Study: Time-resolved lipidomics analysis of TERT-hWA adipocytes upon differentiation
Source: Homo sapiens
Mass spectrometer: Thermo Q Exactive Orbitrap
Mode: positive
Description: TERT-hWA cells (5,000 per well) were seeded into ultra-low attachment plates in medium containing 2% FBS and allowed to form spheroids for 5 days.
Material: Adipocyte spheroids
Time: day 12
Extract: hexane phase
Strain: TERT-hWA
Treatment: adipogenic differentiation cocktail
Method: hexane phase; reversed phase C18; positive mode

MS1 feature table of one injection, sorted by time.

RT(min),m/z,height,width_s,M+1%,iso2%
33.64,348.9202,1.1e4,71,-,-
33.64,538.8193,1.0e4,33,-,-
33.64,341.9785,9.8e3,38,-,-
33.64,268.1919,8.9e3,98,-,-
33.69,312.2179,1.0e4,104,-,-
33.69,329.3252,9.4e3,27,-,-
33.69,341.8621,9.2e3,82,-,-
33.73,521.3284,1.2e4,19,-,-
33.73,491.8124,1.2e4,77,-,-
33.73,535.3368,1.1e4,104,-,-
33.73,388.3430,9.5e3,66,-,-
33.73,340.2604,7.7e3,25,-,-
33.78,403.8328,1.4e4,85,-,-
33.78,268.1552,9.3e3,107,-,-
33.78,306.2645,8.5e3,16,-,-
33.83,480.8521,1.1e4,79,-,-
33.83,554.7964,1.0e4,68,-,-
33.87,370.9158,1.3e4,85,-,-
33.87,347.8995,9.2e3,33,-,-
33.87,394.8316,8.3e3,49,-,-
33.92,360.9065,1.2e4,90,-,-
33.92,484.8952,9.9e3,77,-,-
33.92,352.2494,9.6e3,19,-,-
33.96,396.8698,1.0e4,55,-,-
33.96,414.7765,9.9e3,25,-,-
33.96,422.8211,8.4e3,27,-,-
34.01,439.8299,1.4e4,85,-,-
34.01,525.8650,9.3e3,63,-,-
34.01,353.0002,8.8e3,44,-,-
34.01,350.3272,7.8e3,19,-,-
34.05,463.8910,1.1e4,71,-,-
34.05,376.8212,1.1e4,77,-,-
34.05,293.2109,9.7e3,69,-,-
34.10,316.9291,1.3e4,85,-,-
34.10,257.9332,9.5e3,82,-,-
34.10,254.1760,8.6e3,104,-,-
34.14,432.8801,9.9e3,49,-,-
34.14,298.2466,8.2e3,38,-,-
34.19,476.3077,1.0e4,52,-,-
34.19,616.8273,1.0e4,88,-,-
34.19,335.9056,8.7e3,16,-,-
34.19,322.2379,8.2e3,27,-,-
34.23,622.7843,1.2e4,82,-,-
34.23,680.4825,9.3e3,30,-,-
34.28,499.3155,1.2e4,71,-,-
34.28,404.2656,9.8e3,66,-,-
34.28,433.8207,9.5e3,57,-,-
34.33,414.8073,8.1e3,58,-,-
34.33,356.2442,8.0e3,19,-,-
34.37,305.2533,8.5e3,11,-,-
34.37,338.2333,7.8e3,33,-,-
34.42,370.8189,9.7e3,93,-,-
34.42,277.2164,8.7e3,30,-,-
34.42,384.2964,8.5e3,30,-,-
34.42,406.2450,8.3e3,38,-,-
34.46,274.2384,9.3e3,71,-,-
34.46,302.9219,8.1e3,79,-,-
34.51,582.7432,9.9e3,79,-,-
34.51,612.8150,9.2e3,55,-,-
34.55,538.1644,9.6e3,49,-,-
34.60,313.8707,8.0e3,24,-,-
34.64,441.8882,8.9e3,30,-,-
34.64,420.2608,8.3e3,38,-,-
